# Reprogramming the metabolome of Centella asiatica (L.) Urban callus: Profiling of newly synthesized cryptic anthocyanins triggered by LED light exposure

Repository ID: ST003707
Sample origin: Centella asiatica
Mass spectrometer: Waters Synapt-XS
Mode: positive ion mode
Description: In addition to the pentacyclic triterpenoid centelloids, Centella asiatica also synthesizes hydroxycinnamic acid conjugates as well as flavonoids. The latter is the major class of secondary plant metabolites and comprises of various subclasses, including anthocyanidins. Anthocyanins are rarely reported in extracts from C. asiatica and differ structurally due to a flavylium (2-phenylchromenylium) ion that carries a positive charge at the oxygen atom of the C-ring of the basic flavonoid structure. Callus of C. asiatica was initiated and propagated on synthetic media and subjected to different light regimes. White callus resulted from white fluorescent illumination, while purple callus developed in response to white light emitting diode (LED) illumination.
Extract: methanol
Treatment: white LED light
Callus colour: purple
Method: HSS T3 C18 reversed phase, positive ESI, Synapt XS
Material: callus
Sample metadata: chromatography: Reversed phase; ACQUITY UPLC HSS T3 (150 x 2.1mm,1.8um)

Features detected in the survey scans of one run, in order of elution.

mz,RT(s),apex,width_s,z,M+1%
502.195,497,2.3e2,3,-,-
247.189,498,2.7e2,19,-,-
193.104,498,6.1e2,3,-,-
275.126,498,4.2e2,3,-,-
474.199,498,2.2e2,2,-,-
476.219,499,6.7e2,3,-,-
448.182,499,2.0e2,2,1,37
166.103,499,2.3e2,1,-,-
339.139,499,2.6e2,4,-,-
505.777,499,2.2e2,1,-,-
366.319,499,2.2e2,4,-,-
448.224,499,4.3e2,3,-,-
477.255,500,4.6e2,2,1,25
191.010,500,2.2e2,7,-,-
393.189,500,5.4e2,2,-,-
340.190,500,5.2e2,3,-,-
171.115,500,4.8e2,8,-,-
440.261,500,2.6e2,3,-,-
194.136,501,2.4e2,7,-,-
345.147,501,2.4e2,3,-,-
377.177,501,3.2e2,3,-,-
200.010,501,2.4e2,1,-,-
377.185,501,2.3e2,3,-,-
218.123,501,6.8e2,3,-,-
280.137,501,4.2e2,1,-,-
390.238,501,2.8e2,3,-,-
224.153,501,2.5e2,2,-,-
231.071,501,2.3e2,5,-,-
172.112,501,2.1e2,2,-,-
410.236,501,2.1e2,2,-,-
195.119,502,4.7e2,3,-,-
443.157,502,4.3e2,1,1,33
443.163,502,3.9e2,3,-,-
280.120,502,2.4e2,6,-,-
390.231,502,3.3e2,2,-,-
467.138,503,5.3e2,2,-,-
490.244,503,2.6e2,3,-,-
445.169,503,2.4e2,3,-,-
279.193,503,2.1e2,2,-,-
425.146,503,5.0e2,3,1,25
